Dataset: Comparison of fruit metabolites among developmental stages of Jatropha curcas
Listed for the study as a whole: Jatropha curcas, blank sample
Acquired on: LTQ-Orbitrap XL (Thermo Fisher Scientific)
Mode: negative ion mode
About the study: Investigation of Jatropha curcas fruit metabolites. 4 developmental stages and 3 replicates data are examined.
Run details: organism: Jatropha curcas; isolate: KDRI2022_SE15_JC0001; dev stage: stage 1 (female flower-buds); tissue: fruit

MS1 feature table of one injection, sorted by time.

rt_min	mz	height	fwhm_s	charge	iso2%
15.06	651.118	4.1e5	7	1	-
15.06	697.124	3.9e5	9	1	-
15.06	225.088	2.8e5	11	-	-
15.06	345.118	1.8e5	9	-	-
15.09	587.208	1.2e6	11	1	-
15.09	438.072	9.8e5	9	1	53
15.09	609.123	9.7e5	9	1	7
15.09	254.079	5.1e5	11	-	-
15.09	309.118	4.7e5	9	-	-
15.09	146.082	4.4e5	9	-	-
15.09	264.108	3.6e5	9	-	-
15.09	281.098	3.3e5	7	-	-
15.09	244.130	2.6e5	9	-	-
15.09	1036.182	2.6e5	7	1	-
15.09	301.056	2.0e5	9	-	-
15.09	256.077	1.6e5	7	-	-
15.09	398.166	1.5e5	7	-	-
15.09	237.043	1.4e5	9	-	-
15.12	913.181	1.0e6	11	1	15
15.12	161.082	1.0e6	7	1	-
15.12	129.019	2.9e5	9	-	-
15.12	380.192	2.1e5	7	-	-
15.15	279.108	6.3e5	9	1	-
15.15	206.045	3.2e5	19	-	-
15.18	345.082	5.0e5	9	1	-
15.18	248.056	3.2e5	9	-	-
15.18	401.108	2.7e5	9	-	-
15.18	278.066	1.4e5	19	-	-
15.21	1147.690	1.4e5	58	1	-
15.24	680.174	4.7e5	9	1	-
15.24	169.014	4.7e5	12	1	-
15.24	1043.243	4.4e5	12	1	19
15.24	377.071	3.5e5	7	-	-
15.24	367.043	3.3e5	7	-	-
15.24	258.145	2.7e5	9	-	-
15.24	551.035	2.5e5	7	-	-
15.24	159.066	1.7e5	9	-	-
15.24	553.032	1.4e5	7	-	-
15.24	394.062	1.4e5	7	-	-
15.27	593.128	8.9e5	9	1	6
15.27	243.050	5.5e5	9	1	-
15.27	521.149	5.4e5	9	1	-
15.27	307.103	5.2e5	9	1	-
15.27	843.181	2.7e5	9	1	-
15.27	833.152	1.8e5	9	-	-
15.27	154.998	1.7e5	14	-	-
15.30	617.113	3.0e5	9	1	-
15.30	809.176	2.8e5	12	1	-
15.30	519.053	2.3e5	9	-	-
15.30	645.129	2.1e5	9	-	-
15.30	425.165	1.9e5	9	-	-
15.30	832.185	1.7e5	9	1	-
15.33	727.192	4.1e5	11	1	-
15.33	351.129	3.8e5	7	-	-
15.33	274.092	2.6e5	9	-	-
15.33	528.164	1.6e5	60	1	-
15.33	315.071	1.4e5	14	-	-
15.35	373.113	4.0e5	7	-	-
15.35	293.123	3.6e5	9	-	-
15.35	439.054	3.4e5	7	-	-
15.38	576.155	6.3e5	9	1	-
15.38	530.150	1.6e5	11	-	-
15.38	755.181	1.6e5	7	-	-
15.41	261.007	8.0e5	9	1	-
15.41	377.108	4.3e5	7	-	-
15.44	480.143	6.8e5	10	1	-
15.44	662.192	2.7e5	7	-	-
15.44	710.195	2.7e5	10	1	-
15.44	795.174	2.1e5	9	1	-
15.44	630.112	2.1e5	8	1	-
15.44	351.004	1.6e5	8	-	-
15.47	263.077	2.4e5	8	-	-
15.47	961.361	2.1e5	10	1	-
15.47	613.176	1.9e5	8	-	-
15.47	745.218	1.7e5	7	-	-
15.47	600.240	1.7e5	8	-	-
15.50	1128.303	3.1e5	8	1	-
15.50	466.065	1.9e5	15	-	-
15.52	867.229	9.3e5	8	1	-
15.52	1186.178	2.8e5	13	1	22
15.52	1168.167	2.2e5	13	1	-
15.52	188.035	1.9e5	12	-	-
15.52	619.187	1.9e5	8	1	-
15.52	1238.350	1.7e5	7	-	-
15.55	248.056	7.3e5	10	1	-
15.55	1106.308	6.9e5	8	1	22
15.55	1086.312	4.8e5	12	1	19
15.55	458.093	3.5e5	13	1	-
15.55	957.172	3.3e5	12	1	62
15.55	160.040	1.8e5	10	-	-
15.55	1356.376	1.6e5	7	-	-
15.55	502.119	1.5e5	10	1	-
15.55	1171.322	1.4e5	7	-	-
15.58	431.093	7.1e5	13	1	-
15.58	533.150	5.5e5	10	1	-
15.58	1200.193	2.5e5	10	1	26
15.58	414.090	2.1e5	12	-	-
15.58	414.112	2.0e5	10	-	-
15.58	592.061	2.0e5	13	1	-
15.58	856.250	1.4e5	8	-	-
15.61	743.203	7.3e5	10	1	9
15.61	175.025	5.3e5	15	-	-
15.61	478.128	4.8e5	19	1	-
15.61	348.988	1.5e5	19	-	-
15.64	465.103	3.2e5	10	-	-
15.64	813.077	3.1e5	14	1	-
15.64	301.056	2.1e5	9	-	-
15.66	169.014	2.8e5	12	-	-
15.66	698.192	2.6e5	9	-	-
15.66	519.053	2.1e5	9	-	-
15.66	479.082	2.0e5	9	-	-
15.66	832.186	1.5e5	7	-	-
15.69	394.107	8.7e5	61	1	-
15.69	329.087	8.4e5	7	1	-
15.69	576.155	6.5e5	9	1	-
15.69	1145.684	3.9e5	61	1	29
15.69	885.243	3.2e5	9	1	-
15.69	541.082	2.9e5	9	1	-
15.69	678.195	2.7e5	7	1	-
15.69	530.150	2.5e5	11	-	-
15.69	161.082	1.9e5	11	-	-
15.69	167.035	1.9e5	7	-	-
15.69	345.082	1.8e5	9	-	-
15.69	536.103	1.4e5	9	-	-
15.72	162.953	8.6e5	169	-	-
15.72	359.097	8.5e5	7	1	-
15.72	570.067	6.1e5	87	-	-
15.72	875.324	6.0e5	59	-	-
15.72	659.393	3.7e5	61	-	-
15.72	601.118	3.0e5	9	1	-
15.72	245.114	2.9e5	9	-	-
15.72	313.092	2.0e5	7	-	-
15.72	222.063	1.5e5	11	-	-
15.75	897.186	5.8e5	11	1	15
15.75	702.169	2.8e5	7	-	-
15.75	582.189	2.7e5	9	-	-
15.75	553.576	1.9e5	9	2	-
15.75	619.165	1.4e5	7	-	-
15.78	259.129	6.0e5	9	1	-
15.78	698.214	3.9e5	111	1	-
15.78	221.962	2.5e5	61	-	-
15.78	569.074	2.2e5	87	-	-
15.78	384.078	2.2e5	56	-	-
15.78	350.097	1.8e5	51	1	-
15.78	674.171	1.4e5	9	1	-
15.81	611.139	1.0e6	7	1	-
15.81	341.042	9.5e5	9	1	30
15.81	305.066	9.3e5	9	1	-
15.81	525.034	9.1e5	9	1	62
15.81	349.105	7.6e5	87	1	5
15.81	189.076	5.5e5	9	-	-
15.81	651.118	3.3e5	16	1	-
15.81	368.061	2.7e5	9	-	-
15.81	565.202	2.5e5	7	-	-
15.81	151.040	1.8e5	11	-	-
15.81	647.115	1.7e5	7	-	-
15.84	739.186	5.0e5	9	1	-
15.84	133.014	4.0e5	14	-	-
15.84	591.097	3.4e5	7	1	-
15.87	285.024	1.1e6	9	1	-
15.87	593.170	2.2e5	7	-	-
15.90	451.123	6.6e5	9	1	-
15.90	795.173	2.5e5	11	1	-
15.90	497.129	1.5e5	7	-	-
15.93	391.087	2.3e5	12	-	-
15.93	949.186	2.0e5	9	1	-
15.93	963.238	1.8e5	12	1	-
15.93	425.165	1.7e5	7	-	-
15.96	876.328	2.5e5	56	1	-
15.96	631.129	1.7e5	9	-	-
15.99	697.210	1.2e6	85	-	-
15.99	568.070	8.1e5	157	-	-
15.99	1178.427	5.3e5	85	-	-
15.99	438.930	4.6e5	157	-	-
15.99	183.029	3.1e5	9	-	-
15.99	819.077	2.6e5	49	-	-
15.99	694.190	2.3e5	9	-	-
15.99	781.051	2.0e5	89	1	-
15.99	962.496	1.8e5	85	1	-
15.99	381.058	1.7e5	9	-	-
15.99	1448.788	1.7e5	98	-	-
15.99	187.061	1.5e5	11	-	-
16.02	143.035	4.4e5	12	-	-
16.05	1027.248	5.3e5	14	1	20
16.05	366.082	3.0e5	9	-	-
16.08	645.129	1.2e6	9	1	7
16.08	519.053	2.9e5	11	1	-
16.08	529.082	2.2e5	9	1	-
16.08	571.071	1.6e5	87	-	-
16.11	821.234	3.3e5	9	-	-
16.11	832.185	2.2e5	11	-	-
16.11	546.072	1.5e5	11	-	-
16.14	463.087	1.8e5	9	-	-
16.14	509.092	1.5e5	9	-	-
16.14	881.260	1.4e5	9	-	-
16.17	897.186	8.4e5	9	1	16
16.17	351.129	3.3e5	9	-	-
16.17	125.024	1.6e5	7	-	-
16.19	597.181	2.4e5	10	-	-
16.22	525.035	1.0e6	10	1	54
16.22	368.061	7.2e5	10	1	-
16.22	440.927	6.3e5	139	-	-
16.22	299.077	5.4e5	8	-	-
16.22	266.964	4.1e5	91	-	-
16.22	442.924	3.0e5	85	-	-
16.22	647.116	3.0e5	7	-	-
16.22	395.061	2.9e5	10	1	-
16.22	605.150	2.1e5	7	-	-
16.22	439.087	1.8e5	9	-	-
16.22	303.050	1.7e5	10	-	-
16.22	643.186	1.6e5	9	-	-
16.25	817.202	2.6e5	9	1	-
16.25	751.150	1.6e5	7	-	-
16.28	789.150	1.4e5	15	1	-
16.31	160.956	1.2e6	24	-	-
16.31	1027.249	2.9e5	10	1	-
16.31	593.197	2.6e5	9	1	-
16.31	770.170	1.4e5	10	1	-
16.34	739.186	8.3e5	9	1	-
16.34	757.150	3.8e5	10	2	-
16.34	521.150	1.6e5	10	1	-
16.34	395.155	1.5e5	7	-	-
16.37	843.182	4.4e5	14	1	12
16.37	472.157	3.9e5	9	-	-
16.37	663.132	2.1e5	9	1	33
16.37	546.072	2.0e5	12	1	-
16.37	811.073	1.6e5	10	2	-
16.37	373.113	1.5e5	9	-	-
16.39	371.098	1.2e6	12	1	-
16.39	331.066	1.1e6	12	1	-
16.39	519.053	4.4e5	12	-	-
16.39	897.207	3.5e5	7	1	-
16.39	832.186	2.7e5	12	1	-
16.39	885.243	2.0e5	9	1	-
16.39	703.046	1.8e5	10	-	-
16.39	931.249	1.6e5	9	1	-
16.39	847.213	1.6e5	7	-	-
16.42	605.121	1.2e6	10	2	-
16.42	1211.249	3.2e5	10	1	29
16.42	579.066	2.2e5	9	-	-
16.42	251.103	1.6e5	9	-	-
16.42	581.063	1.5e5	9	-	-
16.45	594.139	7.8e5	9	1	-
16.45	609.144	6.9e5	7	1	-
16.45	655.150	4.9e5	7	1	-
16.45	719.202	4.7e5	7	1	18
16.45	197.045	3.4e5	9	-	-
16.45	708.206	3.4e5	9	1	-
16.45	395.074	2.9e5	9	-	-
16.45	321.155	1.5e5	9	-	-
16.48	323.004	2.7e5	12	-	-
16.48	344.117	1.5e5	9	-	-
16.51	593.129	6.3e5	10	-	-
16.51	597.144	5.7e5	9	1	-
16.51	566.150	2.7e5	10	1	-
16.51	501.130	2.1e5	7	-	-
16.51	233.103	1.5e5	16	-	-
16.54	299.077	6.8e5	9	1	-
16.54	497.129	4.0e5	9	-	-
16.54	451.123	2.9e5	9	1	-
16.54	897.187	2.6e5	10	1	-
16.54	345.082	1.4e5	9	-	-
16.57	506.129	3.9e5	7	1	-
16.57	391.114	3.2e5	9	-	-
16.57	658.176	2.3e5	9	1	-
16.57	374.156	1.4e5	9	-	-
16.60	426.014	1.1e6	10	1	61
16.60	211.064	2.5e5	9	-	-
16.60	1036.371	2.4e5	9	1	16
16.60	242.022	2.4e5	12	1	38
16.60	244.082	1.8e5	9	-	-
16.62	162.056	7.9e5	10	1	-
16.62	386.108	3.3e5	12	1	-
16.62	435.080	1.8e5	9	-	-
16.65	983.062	8.7e5	12	1	11
16.65	411.126	1.6e5	10	-	-
16.65	401.043	1.5e5	19	-	-
16.68	191.056	3.9e5	14	-	-
16.68	623.171	1.9e5	7	-	-
16.68	957.082	1.7e5	36	1	-
16.68	413.165	1.7e5	9	-	-
16.68	732.062	1.5e5	14	2	-
16.71	266.066	5.4e5	9	-	-
16.71	179.035	1.9e5	9	-	-
16.74	899.223	7.7e5	9	1	-
16.74	755.181	3.6e5	9	1	-
16.74	538.185	2.1e5	9	-	-
16.77	459.208	3.2e5	9	1	-
16.77	911.165	2.1e5	9	1	20
16.77	520.108	1.6e5	12	-	-
16.80	1179.430	2.9e5	84	-	-
16.80	1449.791	1.4e5	85	-	-
16.83	227.056	1.1e6	9	1	-
16.83	272.077	9.5e5	9	1	-
16.83	125.024	4.6e5	9	-	-
16.83	228.087	3.6e5	9	-	-
16.86	145.050	1.1e6	7	1	-
16.86	593.128	1.1e6	9	1	6
16.86	639.118	3.6e5	12	1	-
16.86	576.164	3.1e5	9	1	-
16.86	831.088	1.7e5	14	1	-
16.89	741.186	7.8e5	9	1	-
16.89	609.123	6.0e5	11	1	-
16.89	811.340	2.6e5	7	-	-
16.89	737.082	1.5e5	16	2	-
16.92	329.087	4.5e5	9	1	-
16.92	739.186	3.9e5	11	1	-
16.92	801.067	3.3e5	85	-	-
16.92	759.197	3.1e5	12	1	-
16.92	375.092	1.8e5	9	-	-
16.95	627.155	6.5e5	11	1	-
16.95	357.118	2.1e5	7	-	-
16.95	399.028	2.1e5	23	-	-
16.95	373.113	2.0e5	9	-	-
16.95	405.176	1.9e5	9	-	-
16.95	419.119	1.7e5	7	-	-
16.95	815.057	1.6e5	37	1	-
16.98	463.087	2.6e5	9	1	-
16.98	721.088	2.6e5	10	2	-
16.98	609.144	2.2e5	9	-	-
17.01	881.192	8.2e5	9	1	18
17.01	323.134	3.1e5	8	-	-
17.01	341.087	2.9e5	11	-	-
17.01	913.182	1.8e5	9	1	-
17.03	489.197	6.0e5	8	1	-
17.03	605.121	1.9e5	10	2	-
17.03	214.072	1.8e5	10	-	-
17.06	1360.364	2.8e5	11	1	32
17.06	125.024	2.5e5	9	-	-
17.06	541.119	2.1e5	8	1	-
17.09	650.208	1.0e6	8	1	-
17.09	800.233	8.5e5	9	1	11
17.09	671.093	7.5e5	9	1	71
17.09	287.056	5.8e5	9	1	-
17.09	1011.756	4.6e5	8	1	-
17.09	514.119	3.9e5	11	1	-
17.09	1463.386	3.7e5	6	1	36
17.09	137.024	3.3e5	9	-	-
17.09	1237.320	2.1e5	6	2	-
17.09	1310.330	2.0e5	6	2	-
17.11	1195.297	8.0e5	9	1	18
17.11	847.286	4.3e5	6	1	-
17.11	244.082	3.3e5	9	-	-
17.11	1047.231	2.4e5	11	1	27
17.11	1210.338	1.5e5	8	1	-
17.14	633.122	9.7e5	13	1	30
17.14	993.308	4.7e5	6	1	-
17.14	946.254	4.6e5	11	1	-
17.14	817.114	2.2e5	13	1	66
17.14	796.229	2.0e5	9	1	-
17.14	373.113	1.6e5	8	-	-
17.14	639.054	1.4e5	8	2	-
17.16	907.192	1.2e6	8	1	13
17.16	607.168	2.1e5	10	2	-
17.16	660.140	2.0e5	14	1	-
17.16	597.163	1.7e5	11	-	-
17.16	477.103	1.7e5	13	1	-
17.16	655.213	1.5e5	8	-	-
17.16	633.072	1.4e5	8	-	-
17.19	249.088	6.4e5	8	-	-
17.19	597.126	3.7e5	10	1	-
17.19	453.092	2.2e5	8	2	-
17.22	299.077	8.1e5	8	1	-
17.22	640.062	4.0e5	13	2	-
17.22	449.108	2.5e5	8	1	-
17.22	949.188	2.0e5	11	1	-
17.22	742.107	1.8e5	5	-	-
17.22	882.195	1.6e5	10	-	-
17.22	293.114	1.5e5	7	-	-
17.22	571.239	1.5e5	8	-	-
17.25	645.130	1.1e6	8	1	7
17.25	611.161	9.4e5	10	1	-
17.25	1281.131	4.1e5	16	1	30
17.25	687.167	3.7e5	8	1	-
17.25	474.245	2.7e5	10	1	-
17.25	229.155	1.9e5	7	-	-
17.25	405.176	1.7e5	8	-	-
17.27	443.191	5.2e5	10	1	-
17.27	1081.229	4.4e5	8	1	-
17.27	483.062	2.1e5	11	-	-
17.27	483.091	2.0e5	8	-	-
17.27	749.154	1.6e5	10	2	-
17.27	521.112	1.5e5	11	-	-
17.30	832.186	9.7e5	10	1	8
17.30	359.098	9.7e5	10	1	-
17.30	703.046	5.9e5	10	1	61
17.30	597.181	3.9e5	15	-	-
17.30	546.073	3.5e5	10	1	-
17.30	371.098	3.1e5	8	1	-
17.30	405.103	2.8e5	10	-	-
17.30	529.082	2.8e5	10	1	-
17.30	1081.265	2.7e5	5	1	-
17.30	885.244	2.4e5	10	1	-
17.30	271.046	2.2e5	7	-	-
17.30	573.073	2.0e5	10	-	-
17.30	935.207	1.4e5	8	1	-
17.33	769.145	3.1e5	7	1	-
17.33	331.067	2.4e5	11	-	-
17.33	597.124	2.3e5	23	-	-
17.33	375.093	2.1e5	10	-	-
